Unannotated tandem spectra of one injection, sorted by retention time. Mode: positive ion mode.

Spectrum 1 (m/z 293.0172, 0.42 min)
peak_mz = np.array([98.982, 138.009, 156.982, 172.955, 174.991, 190.964, 192.999, 258.131, 275.005, 276.143])
rel_int = np.array([17, 20, 47, 23, 40, 25, 28, 25, 66, 100])

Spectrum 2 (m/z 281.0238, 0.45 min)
peak_mz = np.array([135.003, 145.967, 153.009, 154.081, 160.972, 162.996, 181.009, 187.017, 235.021, 263.013])
rel_int = np.array([19, 10, 11, 10, 14, 100, 21, 12, 14, 36])

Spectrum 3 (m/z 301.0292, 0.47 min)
peak_mz = np.array([162.999, 164.990, 174.987, 181.008, 183.004, 233.032, 235.152, 242.036, 254.965, 263.018])
rel_int = np.array([12, 19, 12, 13, 100, 12, 12, 12, 11, 20])

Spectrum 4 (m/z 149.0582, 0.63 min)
peak_mz = np.array([90.977, 91.056, 107.048, 110.975, 118.922, 120.081, 121.087, 128.948, 134.096, 135.103])
rel_int = np.array([6, 6, 5, 6, 5, 9, 6, 5, 55, 100])

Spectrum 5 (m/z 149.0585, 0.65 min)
peak_mz = np.array([94.065, 110.977, 120.079, 122.097, 131.045, 133.087, 134.096, 135.104, 136.107, 136.929])
rel_int = np.array([3, 5, 14, 4, 4, 5, 40, 100, 7, 5])

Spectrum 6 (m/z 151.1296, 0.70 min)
peak_mz = np.array([106.066, 110.973, 118.922, 119.069, 120.080, 132.003, 134.096, 135.103, 136.106, 151.131])
rel_int = np.array([6, 9, 5, 5, 15, 5, 40, 100, 7, 38])

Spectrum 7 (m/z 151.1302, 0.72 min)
peak_mz = np.array([109.103, 118.990, 120.081, 128.017, 132.003, 134.096, 135.103, 136.105, 145.054, 151.131])
rel_int = np.array([4, 4, 17, 7, 7, 39, 100, 9, 4, 21])

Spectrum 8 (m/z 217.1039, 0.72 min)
peak_mz = np.array([100.930, 131.034, 136.932, 156.004, 158.084, 160.017, 174.990, 186.006, 186.995, 217.104])
rel_int = np.array([15, 17, 15, 17, 15, 14, 22, 16, 14, 100])

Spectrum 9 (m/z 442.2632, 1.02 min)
peak_mz = np.array([136.938, 156.036, 185.165, 230.112, 231.117, 279.086, 283.023, 336.017, 354.333, 401.659])
rel_int = np.array([13, 13, 14, 100, 13, 12, 17, 15, 13, 15])

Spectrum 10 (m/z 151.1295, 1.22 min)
peak_mz = np.array([106.071, 120.080, 121.083, 122.092, 127.992, 134.095, 135.104, 136.105, 136.124, 151.131])
rel_int = np.array([9, 13, 8, 10, 9, 32, 100, 12, 9, 25])

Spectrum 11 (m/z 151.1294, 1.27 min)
peak_mz = np.array([113.088, 118.919, 120.080, 124.017, 132.003, 133.085, 134.096, 135.104, 136.108, 151.132])
rel_int = np.array([6, 6, 12, 6, 13, 7, 33, 100, 14, 16])

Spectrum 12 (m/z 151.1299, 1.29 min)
peak_mz = np.array([94.063, 100.988, 110.007, 120.079, 132.000, 134.096, 135.103, 135.984, 136.105, 151.131])
rel_int = np.array([7, 5, 6, 14, 11, 41, 100, 7, 14, 12])

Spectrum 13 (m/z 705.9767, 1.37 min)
peak_mz = np.array([369.947, 398.041, 413.960, 477.992, 575.598, 582.058, 644.007, 645.010, 653.395, 705.982])
rel_int = np.array([16, 16, 14, 15, 15, 15, 100, 33, 14, 21])

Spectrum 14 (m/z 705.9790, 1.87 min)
peak_mz = np.array([416.922, 469.006, 492.971, 500.432, 557.757, 644.010, 645.014, 645.052, 649.301, 705.974])
rel_int = np.array([13, 11, 10, 12, 12, 100, 35, 11, 11, 15])

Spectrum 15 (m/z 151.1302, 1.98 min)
peak_mz = np.array([110.005, 110.971, 120.079, 128.018, 132.001, 134.096, 135.103, 136.107, 141.998, 151.129])
rel_int = np.array([11, 10, 10, 11, 20, 26, 100, 36, 11, 33])

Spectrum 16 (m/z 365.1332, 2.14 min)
peak_mz = np.array([277.092, 283.047, 292.990, 299.066, 317.084, 323.226, 343.102, 345.074, 363.089, 365.135])
rel_int = np.array([13, 14, 13, 15, 15, 20, 14, 14, 18, 100])

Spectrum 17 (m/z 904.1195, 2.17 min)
peak_mz = np.array([279.219, 283.104, 284.102, 462.029, 532.918, 621.148, 644.010, 645.010, 759.885, 859.900])
rel_int = np.array([9, 45, 9, 10, 10, 10, 100, 20, 11, 10])

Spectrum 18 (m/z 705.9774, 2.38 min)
peak_mz = np.array([232.916, 304.850, 311.067, 471.393, 602.015, 622.017, 644.006, 685.958, 704.328, 705.972])
rel_int = np.array([9, 8, 11, 9, 12, 8, 100, 9, 7, 20])

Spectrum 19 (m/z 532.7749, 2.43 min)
peak_mz = np.array([153.102, 171.071, 345.950, 355.120, 383.178, 456.263, 490.915, 504.275, 527.547, 532.775])
rel_int = np.array([18, 16, 19, 18, 21, 22, 17, 17, 18, 100])

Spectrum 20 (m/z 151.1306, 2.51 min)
peak_mz = np.array([105.072, 106.067, 120.023, 120.081, 132.004, 134.097, 135.018, 135.104, 136.107, 151.130])
rel_int = np.array([13, 11, 13, 37, 10, 66, 11, 100, 38, 47])

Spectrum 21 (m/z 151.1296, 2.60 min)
peak_mz = np.array([107.073, 120.083, 128.021, 132.002, 133.005, 134.096, 134.940, 135.105, 148.049, 151.132])
rel_int = np.array([13, 11, 6, 10, 7, 20, 7, 100, 6, 30])

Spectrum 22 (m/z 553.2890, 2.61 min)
peak_mz = np.array([129.101, 158.090, 255.141, 285.150, 329.192, 342.183, 382.709, 383.207, 475.249, 553.286])
rel_int = np.array([19, 16, 21, 18, 16, 18, 23, 19, 20, 100])

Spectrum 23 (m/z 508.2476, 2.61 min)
peak_mz = np.array([109.028, 110.070, 279.120, 320.050, 407.102, 437.209, 440.073, 450.826, 474.232, 508.249])
rel_int = np.array([16, 26, 16, 16, 14, 16, 15, 18, 16, 100])

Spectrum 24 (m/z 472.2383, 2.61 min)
peak_mz = np.array([127.084, 155.079, 256.136, 301.105, 302.134, 304.135, 345.118, 363.207, 363.726, 387.953])
rel_int = np.array([12, 20, 13, 14, 100, 21, 14, 12, 12, 17])

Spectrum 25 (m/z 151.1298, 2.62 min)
peak_mz = np.array([98.958, 106.066, 120.079, 130.031, 132.001, 134.007, 134.096, 135.104, 136.106, 151.130])
rel_int = np.array([9, 8, 22, 10, 8, 9, 46, 100, 18, 34])

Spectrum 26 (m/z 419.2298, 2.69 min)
peak_mz = np.array([143.082, 155.078, 212.138, 267.044, 270.961, 334.178, 334.682, 335.177, 366.163, 417.174])
rel_int = np.array([12, 12, 22, 14, 11, 100, 34, 18, 12, 13])

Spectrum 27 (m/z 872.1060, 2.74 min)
peak_mz = np.array([251.083, 398.840, 608.402, 638.917, 644.012, 645.019, 646.017, 659.478, 868.875, 869.427])
rel_int = np.array([31, 12, 10, 12, 100, 15, 10, 10, 10, 10])

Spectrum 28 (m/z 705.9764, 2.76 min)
peak_mz = np.array([173.090, 342.122, 474.665, 579.703, 588.611, 622.019, 644.010, 645.014, 655.686, 658.242])
rel_int = np.array([18, 15, 20, 18, 15, 17, 100, 34, 13, 14])

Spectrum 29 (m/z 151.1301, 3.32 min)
peak_mz = np.array([95.088, 105.953, 120.077, 132.001, 134.095, 134.937, 135.102, 135.135, 136.105, 151.131])
rel_int = np.array([6, 7, 8, 13, 25, 6, 100, 13, 17, 18])

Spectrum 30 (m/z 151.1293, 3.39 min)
peak_mz = np.array([108.010, 118.058, 128.989, 132.002, 134.094, 135.103, 136.107, 137.112, 146.995, 151.132])
rel_int = np.array([7, 8, 6, 8, 53, 100, 20, 6, 7, 18])

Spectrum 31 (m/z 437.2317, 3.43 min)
peak_mz = np.array([129.102, 146.084, 147.075, 338.133, 351.078, 375.954, 392.175, 401.196, 435.164, 437.235])
rel_int = np.array([14, 17, 14, 17, 15, 15, 16, 21, 15, 100])

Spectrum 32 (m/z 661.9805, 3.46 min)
peak_mz = np.array([286.975, 397.656, 421.457, 454.005, 460.537, 495.565, 535.490, 570.449, 623.035, 659.982])
rel_int = np.array([19, 19, 19, 18, 19, 21, 18, 19, 20, 100])

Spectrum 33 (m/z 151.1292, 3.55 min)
peak_mz = np.array([110.011, 111.011, 115.048, 120.079, 120.960, 132.005, 134.097, 135.103, 136.107, 151.131])
rel_int = np.array([13, 8, 8, 33, 9, 10, 48, 100, 51, 41])

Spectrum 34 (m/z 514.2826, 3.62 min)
peak_mz = np.array([155.076, 159.076, 229.151, 230.157, 268.125, 294.949, 359.254, 376.904, 383.201, 514.285])
rel_int = np.array([12, 11, 100, 23, 16, 13, 12, 12, 12, 44])

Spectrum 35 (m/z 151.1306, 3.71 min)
peak_mz = np.array([110.009, 120.082, 132.001, 134.096, 134.938, 135.104, 136.106, 143.072, 148.117, 151.131])
rel_int = np.array([12, 13, 10, 38, 12, 100, 12, 13, 10, 22])

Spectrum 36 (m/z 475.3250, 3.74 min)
peak_mz = np.array([134.940, 203.082, 229.161, 265.103, 340.927, 355.984, 386.982, 409.934, 434.459, 475.324])
rel_int = np.array([15, 17, 17, 16, 13, 13, 15, 16, 13, 100])

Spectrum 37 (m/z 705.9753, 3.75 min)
peak_mz = np.array([489.100, 509.363, 519.782, 526.236, 527.982, 547.834, 644.010, 645.017, 684.005, 705.980])
rel_int = np.array([16, 15, 14, 15, 13, 13, 100, 20, 14, 21])

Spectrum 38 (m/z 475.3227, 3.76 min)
peak_mz = np.array([146.964, 155.063, 164.933, 276.963, 367.990, 379.033, 388.209, 409.068, 409.249, 475.323])
rel_int = np.array([8, 7, 8, 7, 8, 7, 7, 7, 7, 100])

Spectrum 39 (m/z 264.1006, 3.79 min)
peak_mz = np.array([129.048, 142.046, 158.986, 168.063, 169.059, 176.062, 183.051, 219.078, 245.125, 264.101])
rel_int = np.array([19, 22, 20, 19, 17, 19, 18, 17, 18, 100])

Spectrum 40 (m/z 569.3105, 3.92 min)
peak_mz = np.array([155.081, 294.939, 323.116, 360.912, 399.015, 424.478, 424.950, 443.541, 494.892, 569.308])
rel_int = np.array([10, 14, 10, 11, 10, 11, 11, 11, 12, 100])

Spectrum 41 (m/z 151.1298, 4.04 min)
peak_mz = np.array([107.075, 119.077, 120.082, 128.989, 132.002, 134.095, 135.104, 136.106, 148.110, 151.130])
rel_int = np.array([7, 8, 15, 8, 12, 23, 100, 27, 9, 34])

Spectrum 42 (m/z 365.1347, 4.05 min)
peak_mz = np.array([149.024, 149.051, 167.064, 168.960, 185.033, 241.131, 322.072, 357.088, 358.101, 365.134])
rel_int = np.array([15, 14, 15, 17, 15, 14, 13, 15, 14, 100])

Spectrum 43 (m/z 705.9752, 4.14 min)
peak_mz = np.array([116.066, 221.076, 301.980, 618.478, 622.027, 640.725, 643.837, 644.011, 645.008, 646.013])
rel_int = np.array([9, 8, 7, 8, 11, 8, 8, 100, 17, 8])

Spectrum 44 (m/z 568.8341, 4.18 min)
peak_mz = np.array([133.057, 144.030, 197.052, 226.121, 230.113, 437.160, 468.239, 483.421, 489.897, 568.836])
rel_int = np.array([16, 17, 15, 17, 100, 15, 31, 15, 19, 19])

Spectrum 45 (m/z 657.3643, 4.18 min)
peak_mz = np.array([145.054, 197.967, 447.452, 490.977, 497.272, 541.230, 576.880, 602.024, 655.382, 657.364])
rel_int = np.array([13, 13, 12, 14, 11, 12, 15, 13, 11, 100])

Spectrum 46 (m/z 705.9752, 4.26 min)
peak_mz = np.array([211.115, 459.846, 500.909, 527.991, 542.179, 559.004, 596.941, 628.003, 644.010, 645.006])
rel_int = np.array([12, 12, 12, 13, 15, 12, 14, 15, 100, 21])

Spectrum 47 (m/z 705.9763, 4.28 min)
peak_mz = np.array([228.139, 510.253, 524.904, 562.860, 602.007, 610.304, 644.012, 645.005, 670.286, 692.940])
rel_int = np.array([16, 12, 12, 11, 15, 12, 100, 19, 12, 11])

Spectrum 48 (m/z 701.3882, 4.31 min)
peak_mz = np.array([387.997, 467.113, 498.880, 561.926, 622.016, 644.012, 645.012, 665.339, 699.331, 701.381])
rel_int = np.array([14, 12, 12, 12, 12, 100, 14, 13, 12, 24])

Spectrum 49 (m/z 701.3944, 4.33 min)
peak_mz = np.array([475.989, 493.927, 501.600, 539.953, 579.939, 623.234, 644.008, 645.006, 648.699, 701.402])
rel_int = np.array([14, 12, 14, 12, 13, 12, 100, 15, 13, 16])

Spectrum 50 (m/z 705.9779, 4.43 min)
peak_mz = np.array([248.982, 369.140, 408.686, 428.877, 493.931, 517.666, 589.259, 602.025, 644.010, 645.007])
rel_int = np.array([14, 17, 15, 14, 14, 16, 15, 15, 100, 28])

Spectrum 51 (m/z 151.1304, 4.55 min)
peak_mz = np.array([105.034, 107.075, 120.014, 120.081, 132.005, 134.095, 135.103, 136.106, 149.061, 151.129])
rel_int = np.array([6, 6, 8, 13, 14, 33, 100, 28, 7, 33])

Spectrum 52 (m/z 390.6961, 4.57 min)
peak_mz = np.array([149.022, 188.066, 212.924, 271.922, 275.957, 305.080, 306.984, 349.001, 361.006, 389.155])
rel_int = np.array([91, 64, 69, 63, 65, 59, 66, 100, 74, 61])

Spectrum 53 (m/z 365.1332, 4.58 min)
peak_mz = np.array([107.964, 112.995, 168.947, 178.085, 229.973, 274.986, 289.106, 309.104, 333.148, 365.135])
rel_int = np.array([13, 13, 14, 13, 14, 20, 14, 14, 15, 100])

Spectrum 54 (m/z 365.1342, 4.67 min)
peak_mz = np.array([130.065, 184.949, 186.055, 234.880, 296.952, 317.971, 331.139, 342.240, 342.955, 365.134])
rel_int = np.array([11, 12, 13, 11, 14, 11, 12, 11, 12, 100])

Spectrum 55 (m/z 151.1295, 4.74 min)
peak_mz = np.array([91.051, 105.034, 115.056, 118.004, 128.989, 134.097, 135.104, 136.107, 137.110, 151.130])
rel_int = np.array([5, 5, 5, 6, 6, 35, 100, 17, 6, 17])

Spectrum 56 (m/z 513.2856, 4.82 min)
peak_mz = np.array([166.085, 199.146, 205.047, 245.114, 246.120, 314.185, 322.923, 342.178, 414.723, 460.179])
rel_int = np.array([20, 23, 18, 100, 28, 30, 20, 41, 47, 19])

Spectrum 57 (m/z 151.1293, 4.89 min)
peak_mz = np.array([94.071, 106.063, 110.009, 120.083, 123.020, 132.003, 134.096, 135.104, 136.105, 151.132])
rel_int = np.array([6, 14, 5, 11, 6, 10, 33, 100, 16, 33])

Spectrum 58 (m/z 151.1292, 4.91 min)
peak_mz = np.array([106.066, 110.975, 117.070, 120.080, 132.004, 134.097, 135.104, 136.108, 137.108, 151.131])
rel_int = np.array([6, 4, 4, 20, 6, 31, 100, 13, 4, 14])

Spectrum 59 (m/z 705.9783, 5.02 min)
peak_mz = np.array([302.077, 497.024, 503.929, 544.926, 582.698, 606.388, 639.698, 644.008, 645.016, 655.866])
rel_int = np.array([13, 16, 13, 13, 13, 15, 12, 100, 20, 13])

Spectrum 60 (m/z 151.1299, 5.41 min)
peak_mz = np.array([101.034, 116.928, 120.079, 132.086, 134.096, 135.103, 136.108, 137.054, 139.061, 151.129])
rel_int = np.array([6, 7, 10, 6, 56, 100, 28, 8, 6, 36])

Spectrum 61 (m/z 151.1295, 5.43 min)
peak_mz = np.array([87.006, 117.055, 120.080, 122.057, 134.096, 135.104, 136.107, 138.072, 149.058, 151.131])
rel_int = np.array([5, 5, 28, 7, 25, 100, 18, 5, 6, 26])

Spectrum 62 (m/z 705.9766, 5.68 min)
peak_mz = np.array([372.678, 402.397, 410.454, 433.945, 452.971, 516.860, 580.859, 644.012, 645.011, 664.161])
rel_int = np.array([11, 9, 9, 9, 10, 12, 10, 100, 35, 11])

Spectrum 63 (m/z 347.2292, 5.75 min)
peak_mz = np.array([175.031, 192.984, 221.933, 242.078, 247.975, 253.030, 289.089, 289.997, 325.026, 347.229])
rel_int = np.array([11, 11, 13, 12, 12, 12, 12, 12, 12, 100])

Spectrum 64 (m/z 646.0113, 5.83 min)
peak_mz = np.array([330.220, 344.062, 400.245, 472.098, 472.916, 486.305, 585.507, 591.513, 644.010, 646.014])
rel_int = np.array([4, 4, 4, 4, 5, 4, 4, 4, 100, 12])

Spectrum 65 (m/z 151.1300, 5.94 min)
peak_mz = np.array([92.060, 104.046, 110.976, 120.081, 122.095, 132.003, 134.096, 135.103, 136.105, 151.130])
rel_int = np.array([8, 6, 5, 10, 6, 5, 65, 100, 6, 26])

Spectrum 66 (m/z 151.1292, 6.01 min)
peak_mz = np.array([94.067, 106.068, 120.078, 121.085, 133.009, 134.095, 135.104, 136.106, 148.113, 151.130])
rel_int = np.array([3, 2, 14, 2, 2, 22, 100, 13, 5, 23])

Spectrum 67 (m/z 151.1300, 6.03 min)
peak_mz = np.array([91.060, 92.055, 120.078, 121.087, 132.003, 133.003, 134.095, 135.104, 136.107, 151.130])
rel_int = np.array([2, 3, 9, 4, 4, 2, 26, 100, 17, 15])

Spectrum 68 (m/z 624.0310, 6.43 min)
peak_mz = np.array([351.960, 393.972, 413.978, 455.986, 475.992, 477.986, 540.005, 558.014, 622.028, 624.029])
rel_int = np.array([2, 3, 3, 4, 3, 6, 10, 5, 100, 3])

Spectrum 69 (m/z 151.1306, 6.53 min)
peak_mz = np.array([107.070, 110.015, 120.079, 128.021, 134.096, 134.943, 135.103, 136.107, 138.039, 151.130])
rel_int = np.array([3, 3, 11, 4, 36, 3, 100, 8, 3, 13])

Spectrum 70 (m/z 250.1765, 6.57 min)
peak_mz = np.array([123.113, 131.009, 157.005, 167.916, 171.215, 184.952, 192.984, 207.993, 214.107, 250.176])
rel_int = np.array([10, 11, 9, 9, 10, 9, 10, 11, 11, 100])

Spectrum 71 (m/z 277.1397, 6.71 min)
peak_mz = np.array([139.890, 145.062, 194.940, 196.935, 201.048, 212.953, 230.956, 242.016, 256.005, 277.140])
rel_int = np.array([11, 10, 11, 11, 17, 10, 12, 10, 22, 100])

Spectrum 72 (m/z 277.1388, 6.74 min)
peak_mz = np.array([110.973, 165.983, 193.975, 194.937, 196.999, 199.969, 212.947, 242.973, 249.013, 277.138])
rel_int = np.array([17, 17, 17, 18, 17, 17, 26, 23, 17, 100])

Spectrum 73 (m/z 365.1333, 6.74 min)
peak_mz = np.array([229.735, 234.996, 278.137, 297.882, 298.924, 306.287, 330.169, 339.980, 349.056, 365.137])
rel_int = np.array([13, 13, 13, 12, 13, 14, 13, 18, 12, 100])

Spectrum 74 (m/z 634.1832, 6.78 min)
peak_mz = np.array([462.098, 465.961, 515.251, 545.154, 573.150, 575.169, 576.175, 603.178, 632.181, 634.185])
rel_int = np.array([17, 17, 17, 18, 23, 18, 36, 24, 55, 100])

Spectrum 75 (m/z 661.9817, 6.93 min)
peak_mz = np.array([291.905, 559.541, 585.045, 599.251, 618.155, 619.156, 630.245, 641.516, 659.984, 661.989])
rel_int = np.array([18, 16, 14, 16, 26, 20, 14, 18, 100, 47])

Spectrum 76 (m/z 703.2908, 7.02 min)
peak_mz = np.array([253.097, 297.121, 300.105, 345.178, 396.983, 501.449, 552.240, 585.584, 644.009, 644.124])
rel_int = np.array([13, 13, 16, 18, 16, 13, 13, 19, 100, 15])

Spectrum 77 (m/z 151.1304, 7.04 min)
peak_mz = np.array([105.036, 105.054, 120.082, 129.064, 132.002, 134.096, 135.104, 136.106, 147.021, 151.132])
rel_int = np.array([5, 5, 11, 4, 6, 46, 100, 15, 5, 22])

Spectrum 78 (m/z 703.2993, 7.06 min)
peak_mz = np.array([137.087, 482.490, 527.228, 589.583, 606.010, 618.919, 624.039, 633.196, 644.008, 645.014])
rel_int = np.array([14, 13, 13, 15, 14, 14, 14, 16, 100, 15])

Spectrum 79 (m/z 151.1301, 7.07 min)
peak_mz = np.array([110.977, 119.077, 120.082, 133.014, 134.096, 135.104, 136.109, 138.067, 148.112, 151.129])
rel_int = np.array([4, 3, 6, 4, 57, 100, 9, 4, 7, 15])

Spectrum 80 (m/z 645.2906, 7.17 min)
peak_mz = np.array([253.093, 295.109, 297.122, 463.209, 494.229, 495.229, 581.237, 582.237, 613.263, 614.269])
rel_int = np.array([32, 23, 30, 23, 32, 18, 100, 23, 29, 24])

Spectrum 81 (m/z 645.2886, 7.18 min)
peak_mz = np.array([295.107, 297.122, 462.203, 463.209, 494.223, 509.205, 581.237, 582.238, 613.263, 614.267])
rel_int = np.array([21, 31, 24, 31, 72, 21, 100, 69, 52, 21])

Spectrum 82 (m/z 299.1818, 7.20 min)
peak_mz = np.array([97.061, 189.100, 233.993, 237.885, 239.231, 257.249, 267.051, 267.109, 272.119, 299.183])
rel_int = np.array([14, 14, 14, 12, 14, 16, 12, 12, 13, 100])

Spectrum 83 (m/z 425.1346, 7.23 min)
peak_mz = np.array([129.107, 137.024, 252.935, 267.972, 295.199, 332.862, 353.020, 378.990, 397.490, 425.136])
rel_int = np.array([14, 12, 11, 12, 12, 12, 13, 12, 13, 100])

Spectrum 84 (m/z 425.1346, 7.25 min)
peak_mz = np.array([197.195, 227.115, 309.227, 313.211, 328.948, 338.973, 339.092, 371.438, 386.947, 425.136])
rel_int = np.array([10, 10, 10, 16, 10, 13, 11, 11, 10, 100])

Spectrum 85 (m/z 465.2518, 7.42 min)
peak_mz = np.array([176.144, 273.112, 298.979, 299.902, 388.412, 390.054, 421.188, 433.170, 437.253, 465.254])
rel_int = np.array([15, 23, 19, 17, 20, 16, 31, 16, 22, 100])

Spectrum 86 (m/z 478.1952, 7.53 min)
peak_mz = np.array([283.104, 297.121, 304.117, 317.154, 343.129, 362.145, 390.182, 418.160, 460.195, 478.196])
rel_int = np.array([10, 26, 18, 9, 14, 8, 16, 8, 14, 100])

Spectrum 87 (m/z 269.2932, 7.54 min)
peak_mz = np.array([115.963, 131.104, 137.024, 147.003, 169.978, 213.229, 224.108, 235.942, 253.981, 269.294])
rel_int = np.array([9, 12, 9, 12, 9, 30, 10, 11, 11, 100])

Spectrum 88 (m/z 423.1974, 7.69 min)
peak_mz = np.array([170.025, 192.031, 266.898, 327.009, 354.952, 364.072, 366.891, 372.256, 412.186, 423.196])
rel_int = np.array([11, 11, 13, 11, 11, 11, 12, 13, 11, 100])

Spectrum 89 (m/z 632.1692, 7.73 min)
peak_mz = np.array([498.142, 534.463, 557.168, 558.157, 559.134, 559.166, 573.164, 616.175, 617.177, 632.165])
rel_int = np.array([23, 24, 53, 21, 21, 26, 33, 100, 43, 55])

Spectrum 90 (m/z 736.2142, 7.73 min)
peak_mz = np.array([521.131, 572.152, 573.150, 574.156, 592.953, 614.158, 615.165, 616.175, 632.166, 633.161])
rel_int = np.array([8, 40, 17, 11, 8, 100, 34, 16, 13, 10])

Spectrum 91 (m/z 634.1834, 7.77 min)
peak_mz = np.array([504.193, 557.161, 573.152, 574.154, 601.189, 614.186, 615.186, 616.178, 617.180, 618.172])
rel_int = np.array([8, 11, 10, 16, 9, 10, 10, 100, 36, 14])

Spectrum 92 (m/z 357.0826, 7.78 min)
peak_mz = np.array([283.938, 299.936, 311.071, 313.053, 325.945, 336.706, 337.072, 339.987, 346.070, 355.083])
rel_int = np.array([57, 56, 56, 55, 59, 55, 96, 62, 100, 61])

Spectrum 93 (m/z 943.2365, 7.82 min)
peak_mz = np.array([270.123, 557.146, 614.182, 616.175, 617.178, 618.178, 619.182, 678.562, 734.110, 798.049])
rel_int = np.array([7, 6, 9, 100, 38, 14, 7, 7, 6, 7])

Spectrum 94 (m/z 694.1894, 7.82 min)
peak_mz = np.array([452.268, 557.159, 558.164, 614.181, 615.180, 616.174, 617.174, 618.187, 660.146, 670.133])
rel_int = np.array([9, 26, 21, 13, 10, 100, 43, 23, 9, 11])

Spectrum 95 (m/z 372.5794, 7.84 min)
peak_mz = np.array([200.983, 278.047, 300.084, 308.070, 319.059, 327.067, 327.142, 329.073, 346.080, 348.076])
rel_int = np.array([42, 55, 41, 42, 44, 45, 39, 45, 100, 67])

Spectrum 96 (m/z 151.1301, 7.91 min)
peak_mz = np.array([93.071, 107.069, 119.081, 120.080, 132.001, 134.097, 135.103, 136.110, 148.113, 151.130])
rel_int = np.array([7, 3, 3, 16, 3, 40, 100, 12, 3, 25])

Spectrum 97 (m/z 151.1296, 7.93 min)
peak_mz = np.array([105.058, 110.007, 120.080, 134.096, 135.104, 136.106, 137.110, 138.089, 151.130])
rel_int = np.array([2, 2, 14, 43, 100, 18, 4, 2, 14])

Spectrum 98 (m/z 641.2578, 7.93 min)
peak_mz = np.array([281.093, 313.119, 314.121, 400.037, 471.031, 498.148, 616.167, 638.151, 639.171, 641.265])
rel_int = np.array([42, 78, 27, 29, 25, 37, 49, 55, 44, 100])

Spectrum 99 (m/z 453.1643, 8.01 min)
peak_mz = np.array([127.012, 167.066, 168.146, 190.927, 247.070, 285.985, 318.070, 366.114, 407.263, 453.168])
rel_int = np.array([8, 8, 8, 8, 8, 12, 9, 9, 10, 100])

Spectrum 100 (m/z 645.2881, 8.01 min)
peak_mz = np.array([386.182, 386.215, 416.192, 434.165, 437.194, 581.234, 582.242, 613.263, 614.273, 643.383])
rel_int = np.array([33, 29, 83, 31, 100, 54, 30, 56, 57, 32])

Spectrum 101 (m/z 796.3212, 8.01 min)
peak_mz = np.array([437.190, 458.942, 510.788, 518.001, 557.154, 558.149, 586.562, 616.176, 617.181, 618.179])
rel_int = np.array([16, 9, 10, 8, 13, 11, 9, 100, 25, 14])

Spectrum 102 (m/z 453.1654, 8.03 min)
peak_mz = np.array([238.253, 247.070, 267.936, 330.908, 347.236, 356.914, 359.024, 386.129, 426.334, 453.164])
rel_int = np.array([8, 11, 8, 10, 9, 9, 9, 8, 9, 100])

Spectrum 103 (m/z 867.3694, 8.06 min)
peak_mz = np.array([437.194, 453.167, 454.170, 455.166, 528.883, 534.938, 548.920, 707.968, 732.585, 814.437])
rel_int = np.array([5, 100, 32, 13, 4, 4, 5, 5, 5, 4])

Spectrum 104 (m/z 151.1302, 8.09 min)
peak_mz = np.array([106.066, 107.072, 120.080, 121.087, 132.015, 134.096, 135.104, 136.106, 137.112, 151.130])
rel_int = np.array([3, 4, 11, 3, 3, 34, 100, 22, 4, 26])

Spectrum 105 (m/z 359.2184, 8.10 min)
peak_mz = np.array([119.018, 164.969, 175.940, 235.072, 293.181, 319.054, 340.002, 346.073, 357.200, 359.218])
rel_int = np.array([15, 15, 15, 14, 16, 15, 16, 15, 21, 100])

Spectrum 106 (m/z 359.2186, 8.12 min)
peak_mz = np.array([97.965, 178.917, 192.948, 234.043, 268.914, 328.014, 340.119, 346.069, 357.202, 359.216])
rel_int = np.array([22, 13, 13, 13, 13, 14, 14, 23, 24, 100])

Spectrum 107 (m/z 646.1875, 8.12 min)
peak_mz = np.array([222.081, 259.280, 376.959, 409.257, 433.526, 473.552, 474.931, 613.268, 644.012, 646.182])
rel_int = np.array([6, 5, 6, 6, 7, 6, 7, 7, 100, 11])

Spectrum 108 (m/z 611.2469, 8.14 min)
peak_mz = np.array([343.123, 431.177, 450.200, 476.180, 494.203, 498.149, 555.167, 556.172, 557.159, 611.249])
rel_int = np.array([17, 14, 14, 24, 17, 13, 100, 35, 39, 36])

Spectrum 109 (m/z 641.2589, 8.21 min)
peak_mz = np.array([182.070, 275.075, 281.094, 309.123, 310.125, 401.120, 441.883, 478.119, 495.911, 641.257])
rel_int = np.array([31, 31, 67, 100, 36, 38, 31, 33, 32, 40])

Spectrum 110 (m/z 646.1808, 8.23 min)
peak_mz = np.array([195.079, 343.134, 462.200, 463.207, 494.230, 582.255, 587.201, 631.151, 644.014, 646.185])
rel_int = np.array([8, 7, 8, 10, 15, 11, 8, 17, 100, 13])

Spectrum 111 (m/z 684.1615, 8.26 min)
peak_mz = np.array([452.946, 493.967, 521.143, 522.150, 579.138, 638.166, 656.166, 657.176, 658.174, 684.168])
rel_int = np.array([10, 10, 23, 11, 15, 15, 100, 31, 20, 26])

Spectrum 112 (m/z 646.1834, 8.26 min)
peak_mz = np.array([208.102, 390.978, 496.864, 544.155, 578.669, 587.165, 631.165, 632.162, 644.011, 646.183])
rel_int = np.array([6, 6, 7, 6, 5, 5, 16, 7, 100, 20])

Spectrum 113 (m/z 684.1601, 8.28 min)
peak_mz = np.array([355.121, 431.081, 521.142, 579.134, 594.183, 638.158, 639.159, 656.166, 657.175, 684.156])
rel_int = np.array([13, 12, 15, 15, 11, 22, 18, 100, 40, 18])

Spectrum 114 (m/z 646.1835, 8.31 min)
peak_mz = np.array([237.925, 507.842, 544.170, 558.128, 603.171, 629.159, 631.167, 632.169, 644.010, 646.192])
rel_int = np.array([10, 8, 9, 10, 12, 11, 22, 8, 100, 27])

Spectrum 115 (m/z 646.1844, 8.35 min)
peak_mz = np.array([295.144, 337.104, 395.659, 603.167, 615.158, 631.163, 644.010, 644.193, 644.659, 646.186])
rel_int = np.array([7, 13, 7, 12, 8, 15, 100, 7, 6, 27])

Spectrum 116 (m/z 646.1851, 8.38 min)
peak_mz = np.array([149.061, 337.103, 338.108, 544.147, 559.149, 603.163, 615.161, 631.158, 644.010, 646.192])
rel_int = np.array([13, 100, 11, 10, 11, 19, 15, 22, 48, 67])

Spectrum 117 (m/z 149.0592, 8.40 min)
peak_mz = np.array([105.032, 106.064, 120.080, 122.102, 124.014, 132.003, 134.095, 135.104, 136.107, 149.059])
rel_int = np.array([13, 2, 15, 2, 3, 4, 26, 100, 6, 20])

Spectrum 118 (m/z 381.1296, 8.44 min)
peak_mz = np.array([105.036, 147.960, 181.984, 240.958, 289.113, 321.865, 330.900, 331.219, 347.964, 381.130])
rel_int = np.array([11, 13, 11, 11, 13, 11, 11, 10, 10, 100])

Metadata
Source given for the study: mixed oral bacterial isolates
Mass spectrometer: maXis
Material: biofilm extract
Dataset: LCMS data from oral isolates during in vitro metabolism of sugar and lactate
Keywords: oral bacteria
